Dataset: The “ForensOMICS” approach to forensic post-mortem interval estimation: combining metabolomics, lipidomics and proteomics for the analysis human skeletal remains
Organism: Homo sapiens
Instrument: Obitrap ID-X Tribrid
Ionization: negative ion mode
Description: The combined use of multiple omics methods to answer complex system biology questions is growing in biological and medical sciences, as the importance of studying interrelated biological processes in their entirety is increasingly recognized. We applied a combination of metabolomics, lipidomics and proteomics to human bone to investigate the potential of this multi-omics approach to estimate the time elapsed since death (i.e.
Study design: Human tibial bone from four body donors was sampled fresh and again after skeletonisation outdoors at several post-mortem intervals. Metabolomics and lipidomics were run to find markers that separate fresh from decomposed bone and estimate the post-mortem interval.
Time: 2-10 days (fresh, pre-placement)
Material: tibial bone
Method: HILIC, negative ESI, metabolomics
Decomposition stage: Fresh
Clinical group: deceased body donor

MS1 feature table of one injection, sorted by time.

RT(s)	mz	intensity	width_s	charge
98	669.318	6.9e4	8	-
98	533.211	6.8e4	4	-
98	481.204	6.3e4	5	-
98	441.210	6.2e4	11	-
98	511.214	5.9e4	2	-
98	420.164	5.8e4	2	-
98	389.194	5.6e4	4	-
98	498.022	5.6e4	6	-
98	513.229	5.5e4	4	-
98	507.216	5.5e4	4	-
98	665.288	5.4e4	5	-
98	828.387	5.1e4	4	-
98	600.298	4.9e4	8	-
98	629.285	4.8e4	5	-
98	353.145	4.7e4	6	-
98	809.327	4.6e4	2	-
98	477.186	4.4e4	6	-
98	423.200	4.1e4	6	-
98	618.264	4.0e4	2	-
98	608.304	3.8e4	7	-
98	636.258	3.4e4	2	-
99	441.158	1.2e5	3	-
99	553.222	1.1e5	5	-
99	593.255	1.1e5	6	1
99	509.234	1.1e5	5	-
99	511.250	1.0e5	8	-
99	385.221	9.6e4	5	-
99	527.245	9.4e4	5	-
99	469.240	9.3e4	11	-
99	493.239	9.3e4	5	-
99	442.192	8.9e4	5	-
99	370.171	8.0e4	6	-
99	391.211	8.0e4	5	-
99	456.208	7.3e4	8	-
99	581.216	7.1e4	4	-
99	475.206	6.7e4	3	-
99	580.271	6.6e4	8	-
99	414.197	6.5e4	11	-
99	527.283	6.5e4	18	-
99	357.054	6.4e4	3	-
99	524.195	6.2e4	2	-
99	736.361	5.7e4	4	-
99	482.184	5.7e4	2	-
99	640.292	5.4e4	5	-
99	455.189	5.2e4	3	-
99	381.189	5.1e4	7	-
99	430.192	4.8e4	7	-
99	533.250	4.4e4	5	-
99	681.321	4.2e4	4	-
99	469.205	4.1e4	8	-
99	523.212	4.0e4	4	-
99	549.228	3.9e4	5	-
99	665.323	3.7e4	5	-
99	557.255	3.6e4	4	-
99	440.176	3.0e4	5	-
100	443.225	1.3e5	5	-
100	373.171	1.2e5	5	-
100	432.163	1.0e5	4	-
100	393.226	1.0e5	4	-
100	582.287	9.3e4	5	-
100	593.027	9.0e4	2	-
100	426.197	8.9e4	6	-
100	483.219	8.2e4	5	-
100	383.205	8.0e4	6	-
100	373.200	8.0e4	4	-
100	541.261	7.6e4	9	-
100	355.247	7.4e4	4	-
100	404.168	7.3e4	4	-
100	455.225	7.3e4	5	-
100	743.204	6.9e4	2	-
100	465.208	6.9e4	6	-
100	453.209	6.7e4	7	-
100	392.168	6.7e4	4	-
100	681.355	6.6e4	11	-
100	448.158	6.5e4	4	-
100	485.236	6.2e4	6	-
100	479.224	6.2e4	8	-
100	463.206	5.8e4	4	-
100	525.229	5.8e4	5	-
100	566.291	5.6e4	5	-
100	552.276	5.6e4	7	-
100	553.260	5.6e4	9	-
100	428.176	5.6e4	6	-
100	400.182	5.6e4	5	-
100	554.292	5.6e4	9	-
100	570.288	5.4e4	7	-
100	587.242	5.2e4	4	-
100	517.218	5.1e4	4	-
100	515.243	5.1e4	5	-
100	371.242	4.8e4	5	-
100	547.227	4.7e4	3	-
100	610.282	4.7e4	3	-
100	379.137	4.6e4	4	-
100	425.215	4.5e4	6	-
100	384.187	4.2e4	12	-
100	538.262	4.1e4	11	-
100	669.356	3.8e4	6	-
100	398.203	1.3e5	10	-
100	497.235	1.2e5	6	-
100	412.182	1.1e5	5	-
100	446.179	9.5e4	4	-
100	368.192	9.5e4	8	-
100	375.216	9.3e4	5	1
100	518.222	9.0e4	6	-
100	440.213	8.9e4	11	-
100	391.137	8.8e4	4	-
100	392.227	8.8e4	4	-
100	499.250	8.8e4	5	-
100	625.448	8.7e4	2	-
100	395.242	8.6e4	5	-
100	410.166	8.6e4	5	-
100	484.201	8.1e4	4	-
100	555.276	8.1e4	11	-
100	452.213	8.1e4	8	-
100	495.255	8.1e4	8	-
100	382.171	8.0e4	8	-
100	604.110	7.5e4	2	-
100	519.230	7.5e4	3	-
100	416.213	7.5e4	10	-
100	539.245	7.5e4	7	-
100	454.192	7.3e4	5	-
100	438.197	7.1e4	5	-
100	473.235	7.1e4	5	-
100	488.211	7.0e4	6	-
100	653.326	7.0e4	8	-
100	523.249	6.9e4	9	-
100	406.148	6.7e4	4	-
100	695.334	6.7e4	9	-
100	483.256	6.6e4	10	-
100	468.207	6.5e4	7	-
100	481.240	6.5e4	11	-
100	608.258	6.2e4	4	-
100	368.156	6.1e4	4	-
100	526.263	5.9e4	5	-
100	679.338	5.8e4	7	-
100	427.230	5.8e4	4	-
100	415.181	5.8e4	6	-
100	547.249	5.7e4	5	-
100	382.208	5.6e4	12	-
100	677.324	5.5e4	6	-
100	471.219	5.4e4	4	-
100	567.238	5.2e4	6	-
100	592.271	5.1e4	5	-
100	543.276	5.1e4	10	-
100	413.164	5.0e4	6	-
100	752.358	4.8e4	6	-
100	377.158	4.6e4	6	-
100	470.185	4.4e4	4	-
100	397.257	3.8e4	5	-
100	549.265	3.8e4	6	-
100	398.166	3.6e4	6	-
100	643.301	3.4e4	4	-
100	500.233	3.4e4	9	-
100	534.217	2.9e4	5	-
101	654.106	1.4e5	4	-
101	405.173	9.5e4	4	-
101	381.263	8.4e4	3	-
101	459.182	8.4e4	5	-
101	530.219	8.1e4	6	-
101	431.189	7.9e4	6	-
101	707.146	7.6e4	4	-
101	357.176	7.2e4	8	-
101	487.304	7.0e4	4	-
101	470.223	6.8e4	9	-
101	507.255	6.7e4	8	-
101	624.297	6.4e4	7	-
101	657.150	6.3e4	2	-
101	385.171	6.3e4	8	-
101	424.181	6.3e4	8	-
101	406.184	6.2e4	4	-
101	651.309	5.9e4	6	-
101	557.292	5.8e4	6	-
101	572.266	5.7e4	3	-
101	419.189	4.8e4	5	-
101	554.256	4.7e4	4	-
101	586.282	4.6e4	4	-
101	602.273	4.6e4	4	-
101	651.344	4.5e4	4	-
101	709.386	4.2e4	5	-
101	480.206	4.1e4	6	-
101	572.303	4.0e4	6	-
101	610.318	4.0e4	8	-
101	379.247	1.2e5	4	1
101	490.228	1.2e5	6	-
101	656.086	9.8e4	4	-
101	376.146	9.6e4	4	-
101	355.160	9.6e4	9	-
101	514.322	9.0e4	5	-
101	494.968	8.3e4	5	-
101	434.179	8.3e4	6	-
101	487.214	8.2e4	4	-
101	407.168	7.8e4	5	-
101	458.986	7.8e4	5	-
101	720.368	7.6e4	7	-
101	495.220	7.4e4	11	-
101	551.234	7.4e4	5	-
101	369.083	7.3e4	4	-
101	444.208	7.3e4	4	-
101	537.265	6.8e4	9	-
101	652.328	6.7e4	4	-
